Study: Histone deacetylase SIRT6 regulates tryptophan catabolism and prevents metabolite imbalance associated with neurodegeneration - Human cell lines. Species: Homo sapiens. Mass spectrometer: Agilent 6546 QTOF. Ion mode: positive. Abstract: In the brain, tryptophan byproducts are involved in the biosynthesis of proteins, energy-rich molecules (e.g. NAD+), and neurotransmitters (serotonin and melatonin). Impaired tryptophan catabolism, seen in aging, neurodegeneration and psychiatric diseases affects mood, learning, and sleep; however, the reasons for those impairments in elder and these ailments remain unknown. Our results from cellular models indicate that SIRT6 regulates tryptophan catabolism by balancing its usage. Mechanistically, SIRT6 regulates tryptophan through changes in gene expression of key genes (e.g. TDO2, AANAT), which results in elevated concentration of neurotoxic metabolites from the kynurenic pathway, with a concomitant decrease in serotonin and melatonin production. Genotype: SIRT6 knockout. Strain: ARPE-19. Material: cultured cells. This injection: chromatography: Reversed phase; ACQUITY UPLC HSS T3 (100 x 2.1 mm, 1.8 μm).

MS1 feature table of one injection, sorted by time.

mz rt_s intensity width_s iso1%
296.089 161 5.5e4 5 -
243.074 161 4.3e4 5 -
385.086 161 2.9e4 5 -
241.058 161 2.6e4 4 -
233.112 161 2.4e4 6 -
198.862 161 2.3e4 35 -
316.136 161 2.0e4 5 -
201.073 162 9.5e4 6 -
82.945 162 7.5e4 46 -
282.119 162 7.3e4 5 -
296.121 162 6.1e4 6 -
269.113 162 4.2e4 6 -
176.128 162 3.0e4 6 -
312.095 162 2.9e4 6 -
247.101 162 2.5e4 6 -
156.138 162 2.3e4 5 -
212.091 162 2.2e4 8 -
290.134 162 2.0e4 6 -
326.145 163 1.1e5 6 17
144.065 163 7.1e4 8 -
263.096 163 5.9e4 6 -
166.047 163 5.3e4 6 -
151.035 163 3.1e4 53 -
149.064 163 2.2e4 68 -
625.004 163 2.1e4 64 -
298.114 164 9.9e4 8 -
138.906 164 6.4e4 40 -
144.048 164 4.7e4 5 -
320.095 164 3.3e4 6 -
152.056 164 1.8e4 9 -
573.947 166 7.9e4 49 -
140.903 166 4.5e4 38 -
114.060 166 2.2e4 60 -
265.111 166 2.1e4 53 -
595.929 167 4.4e4 41 -
226.068 167 3.2e4 6 -
352.111 167 3.2e4 6 -
330.129 167 2.1e4 6 -
204.086 167 2.1e4 9 -
271.086 168 4.4e4 16 -
169.047 168 4.0e4 6 -
126.022 168 3.9e4 60 -
483.991 168 3.4e4 61 -
137.071 168 2.5e4 51 -
110.008 168 1.7e4 51 -
240.084 169 1.1e5 6 -
90.976 169 7.9e4 43 -
200.091 169 4.1e4 6 -
218.102 169 2.6e4 6 -
256.058 169 1.9e4 6 -
253.118 171 1.1e5 8 13
241.079 171 9.6e4 6 -
294.144 171 5.4e4 6 -
210.196 171 5.3e4 8 13
283.103 171 5.1e4 6 -
332.121 171 3.2e4 5 -
257.053 171 3.1e4 9 -
378.094 171 2.6e4 5 -
321.059 171 2.3e4 5 -
344.581 171 2.1e4 6 -
176.070 171 1.9e4 8 -
157.047 171 1.7e4 5 -
618.872 171 1.7e4 58 -
137.046 172 7.4e4 6 -
175.086 172 7.2e4 8 13
372.083 172 5.9e4 6 15
305.085 172 5.2e4 6 -
350.101 172 3.5e4 8 -
688.154 172 3.2e4 6 -
710.137 172 2.5e4 6 32
284.085 172 2.3e4 5 -
385.218 172 2.0e4 8 -
172.042 173 4.5e4 8 -
220.063 174 4.4e4 8 -
378.132 174 4.1e4 6 -
229.154 174 3.5e4 6 -
247.111 174 1.8e4 6 -
160.075 176 8.2e4 10 10
171.063 176 1.8e4 9 -
469.105 177 1.6e5 9 20
250.093 177 1.3e5 6 13
380.148 177 6.2e4 8 15
491.087 177 4.0e4 8 -
607.921 177 2.1e4 40 -
497.115 177 2.0e4 6 -
508.106 177 1.9e4 5 45
236.073 178 8.4e4 6 17
267.133 178 6.6e4 6 -
429.244 178 6.4e4 6 21
235.111 178 6.3e4 6 -
471.139 178 4.7e4 5 -
577.245 178 4.0e4 6 29
493.121 178 1.9e4 6 -
100.112 179 1.4e5 6 -
186.112 179 9.5e4 5 -
159.091 179 5.4e4 5 12
269.110 179 4.4e4 6 -
203.139 179 4.4e4 8 -
211.107 179 3.4e4 5 -
603.022 179 2.8e4 69 -
174.112 179 2.2e4 6 -
628.900 179 2.2e4 40 -
578.923 181 2.6e4 43 -
143.068 182 3.8e4 6 -
567.938 182 2.4e4 85 -
146.154 182 2.2e4 5 -
164.037 183 9.8e4 6 -
262.164 183 8.2e4 8 17
276.144 183 7.9e4 6 17
205.008 183 5.3e4 11 -
186.019 183 4.4e4 6 -
560.266 183 2.4e4 6 -
122.027 183 2.2e4 9 -
183.026 183 1.9e4 14 -
362.101 183 1.8e4 5 -
297.108 184 3.7e4 9 16
101.059 184 2.6e4 6 -
144.138 184 2.4e4 6 -
380.111 186 1.1e5 6 15
138.091 186 7.5e4 6 -
633.788 186 2.7e4 24 68
322.187 186 2.4e4 8 -
424.075 186 2.3e4 6 -
589.920 186 1.9e4 46 -
272.160 186 1.8e4 28 -
131.118 186 1.7e4 55 -
311.123 187 1.6e5 8 18
216.030 187 1.5e5 8 7
281.074 187 1.4e5 5 11
127.050 187 1.1e5 5 -
606.919 187 1.1e5 41 -
232.117 187 8.2e4 8 12
265.079 187 5.2e4 6 -
238.012 187 4.7e4 6 -
333.105 187 3.4e4 6 -
321.987 187 2.9e4 26 -
297.048 187 2.5e4 5 -
59.049 187 2.3e4 10 -
339.032 187 2.3e4 5 -
293.113 187 2.2e4 8 -
232.004 187 1.8e4 8 -
281.113 188 9.8e4 8 19
246.144 188 1.9e4 5 -
257.041 189 3.4e4 6 -
178.107 189 3.2e4 5 -
164.074 191 7.3e4 5 -
328.138 191 6.6e4 6 19
336.162 191 2.8e4 9 40
196.045 191 2.5e4 13 -
167.031 191 2.2e4 11 -
330.165 191 2.0e4 10 -
370.053 191 1.7e4 5 -
206.055 192 1.6e5 11 7
192.987 192 1.5e5 6 -
463.079 192 1.1e5 6 19
684.007 192 1.0e5 10 19
325.029 192 9.2e4 6 -
353.019 192 9.2e4 8 11
287.061 192 9.0e4 6 26
347.011 192 8.4e4 6 13
338.097 192 8.0e4 10 14
171.005 192 7.8e4 8 -
287.073 192 7.7e4 6 -
705.990 192 7.3e4 11 22
227.995 192 6.2e4 8 -
226.068 192 6.2e4 6 -
419.103 192 5.8e4 5 -
435.080 192 5.5e4 5 -
319.010 192 5.4e4 6 -
280.092 192 5.3e4 11 -
156.042 192 4.8e4 9 -
197.078 192 4.3e4 6 -
303.038 192 4.3e4 6 -
152.023 192 3.9e4 6 -
714.937 192 3.7e4 10 30
664.002 192 3.2e4 8 -
144.102 192 3.1e4 6 -
838.031 192 2.8e4 8 -
289.050 192 2.6e4 6 -
507.042 192 2.4e4 8 -
150.076 192 2.3e4 6 -
860.013 192 2.3e4 8 -
144.034 192 2.3e4 6 -
360.079 192 2.2e4 8 -
286.103 192 2.2e4 6 -
294.092 192 2.1e4 6 -
84.081 192 2.1e4 9 -
116.050 192 2.1e4 6 -
229.996 192 2.0e4 8 -
204.086 192 1.9e4 9 -
380.148 193 9.0e4 6 17
288.191 193 5.6e4 6 -
106.515 193 3.0e4 9 -
727.971 193 2.8e4 13 23
368.993 193 2.5e4 8 -
304.150 193 2.3e4 6 26
332.673 193 2.0e4 6 40
119.039 193 1.8e4 9 -
276.180 194 1.1e5 13 18
490.213 194 3.7e4 8 26
215.031 194 3.5e4 6 -
346.981 194 3.1e4 9 25
159.065 194 2.8e4 6 -
180.087 194 1.8e4 50 -
127.028 194 1.7e4 9 -
389.131 196 1.2e5 6 21
217.154 196 5.6e4 6 15
274.164 196 4.8e4 6 -
235.111 196 4.2e4 6 -
221.095 196 3.7e4 6 -
198.995 196 3.4e4 13 -
411.113 196 2.6e4 6 -
279.100 196 2.1e4 6 -
234.972 197 2.6e4 14 -
346.160 197 2.2e4 6 -
256.954 197 1.9e4 14 -
267.097 198 1.1e5 6 17
289.079 198 5.5e4 6 -
194.117 198 2.7e4 49 -
293.060 198 2.3e4 5 -
347.142 198 2.1e4 5 -
65.012 198 2.0e4 46 -
117.054 199 9.7e4 5 -
161.018 199 6.9e4 5 -
279.133 199 6.1e4 6 17
216.626 199 4.0e4 6 -
185.077 199 2.6e4 49 -
172.956 199 2.3e4 60 -
676.961 199 1.8e4 6 -
416.109 201 4.4e4 8 20
262.084 201 2.9e4 5 -
346.196 201 2.3e4 6 -
338.132 201 2.2e4 8 -
262.164 202 7.2e4 6 13
573.947 202 6.3e4 14 15
301.474 203 7.7e4 13 33
90.976 203 6.5e4 31 -
392.137 203 5.0e4 6 33
61.039 203 4.1e4 35 -
321.987 203 3.8e4 13 21
595.929 203 2.7e4 10 -
90.507 203 2.6e4 53 -
138.906 203 2.4e4 9 -
60.044 203 2.3e4 34 -
510.006 203 2.1e4 41 -
628.900 203 2.0e4 11 -
219.133 204 1.1e5 6 13
783.266 204 4.4e4 8 38
101.059 204 4.1e4 6 -
141.052 204 3.7e4 6 -
224.053 204 3.3e4 5 -
280.960 204 3.0e4 14 -
59.049 204 2.6e4 6 -
202.070 204 2.2e4 6 -
805.248 204 2.0e4 8 -
241.115 204 1.7e4 9 -
195.122 206 1.5e5 6 -
233.078 206 5.6e4 5 -
266.100 206 4.8e4 5 -
354.129 206 1.8e4 6 -
305.064 207 4.3e4 6 -
367.197 207 3.4e4 10 22
153.138 207 3.3e4 9 -
454.169 207 2.2e4 5 -
114.128 207 2.1e4 9 -
243.170 208 1.5e5 8 18
584.171 208 4.1e4 5 -
348.164 208 2.4e4 9 -
383.126 208 1.9e4 5 -
353.146 209 1.5e5 6 27
404.184 209 1.3e5 8 21
397.110 209 6.4e4 8 21
77.038 209 6.1e4 8 -
725.992 209 5.6e4 9 48
562.188 209 5.0e4 5 32
891.070 209 4.6e4 8 44
739.026 209 3.7e4 9 25
226.024 209 3.0e4 9 -
166.334 209 2.9e4 9 -
121.091 209 2.8e4 8 -
166.318 209 2.8e4 9 -
166.368 209 2.7e4 9 -
717.043 209 2.7e4 9 32
148.076 209 2.5e4 6 -
166.351 209 2.5e4 9 -
913.052 209 2.4e4 8 42
746.118 209 2.1e4 8 -
649.070 209 2.1e4 8 -
518.212 209 2.0e4 6 -
93.070 209 1.9e4 8 -
166.867 209 1.8e4 5 -
711.027 209 1.7e4 9 -
449.223 211 9.1e4 11 25
260.160 211 4.3e4 14 15
471.205 211 4.2e4 8 28
291.100 211 3.5e4 10 20
912.308 211 3.1e4 6 53
144.102 211 2.0e4 8 -
318.084 212 3.9e4 6 -
134.096 212 2.9e4 10 -
445.207 212 2.6e4 5 -
138.031 213 1.4e5 6 -
302.110 213 7.4e4 8 17
163.084 213 3.4e4 6 -
101.072 213 2.8e4 6 -
231.170 213 2.0e4 5 -
246.144 214 7.0e4 8 15
275.042 214 4.8e4 6 -
281.050 214 3.8e4 6 -
416.156 214 3.7e4 6 -
317.110 214 2.8e4 9 -
220.060 214 2.5e4 6 -
251.077 216 7.1e4 5 -
416.111 216 5.9e4 6 20
273.059 216 4.4e4 6 -
392.181 216 3.4e4 8 26
424.170 216 3.4e4 6 -
289.033 216 2.8e4 6 -
203.139 217 1.0e5 9 13
174.112 217 6.5e4 6 -
253.118 217 2.2e4 6 -
245.059 217 1.8e4 5 -
227.102 218 1.1e5 8 12
161.018 218 1.1e5 10 7
249.084 218 9.9e4 8 13
285.051 218 5.2e4 6 -
192.065 218 3.1e4 8 -
151.035 218 3.0e4 212 -
676.961 218 2.4e4 10 30
206.138 219 6.5e4 6 -
243.073 219 5.0e4 6 -
545.953 219 3.2e4 214 -
185.042 219 3.0e4 8 -
80.948 221 8.0e4 13 -
182.079 221 8.0e4 6 -
228.120 221 5.7e4 6 -
82.945 221 2.7e4 14 -
96.921 221 2.1e4 13 -
240.108 221 1.8e4 163 -
231.083 222 1.2e5 6 10
234.079 222 8.5e4 6 11
160.097 222 5.9e4 6 -
218.138 222 2.0e4 8 -
401.189 223 5.3e4 5 -
311.123 223 3.1e4 6 -
405.158 223 2.7e4 5 -
255.131 223 2.6e4 6 -
399.173 224 7.3e4 5 20
187.094 224 3.7e4 6 -
180.063 224 3.3e4 5 -
277.127 224 3.0e4 9 -
452.259 226 4.3e4 6 -
280.055 226 4.2e4 9 12
312.129 226 2.4e4 8 -
468.194 226 2.0e4 6 -
474.241 226 1.9e4 6 -
749.094 227 1.6e5 6 22
477.182 227 1.1e5 6 25
780.023 227 1.0e5 9 35
505.173 227 9.6e4 6 21
771.076 227 9.5e4 9 24
499.165 227 8.7e4 5 23
59.049 227 8.2e4 6 -
150.049 227 7.5e4 9 11
724.283 227 7.5e4 5 32
702.301 227 7.0e4 5 32
727.112 227 6.7e4 6 25
300.058 227 6.3e4 9 13
142.060 227 6.2e4 8 -
158.035 227 6.2e4 8 18
202.107 227 6.0e4 6 -
990.185 227 4.6e4 5 36
493.147 227 4.4e4 5 28
239.091 227 4.2e4 6 -
135.101 227 4.2e4 5 -
117.091 227 4.1e4 5 -
802.005 227 3.8e4 9 43
385.196 227 3.4e4 8 24
746.265 227 3.3e4 5 -
480.197 227 3.2e4 9 24
152.128 227 3.0e4 5 -
521.147 227 2.8e4 6 -
183.062 227 2.7e4 8 -
231.102 227 2.6e4 6 -
173.057 227 2.4e4 5 -
425.165 227 2.4e4 9 -
999.133 227 2.3e4 5 -
90.055 227 2.2e4 9 -
184.096 227 2.1e4 13 -
463.187 227 2.0e4 6 -
247.077 227 1.9e4 6 -
461.511 227 1.9e4 5 -
390.515 228 3.6e4 9 34
335.180 228 3.3e4 10 -
288.191 228 2.2e4 8 -
208.100 228 2.0e4 6 -
230.081 228 1.9e4 6 -
322.040 229 3.1e4 11 -
793.057 229 2.9e4 10 33
237.123 229 2.9e4 13 -
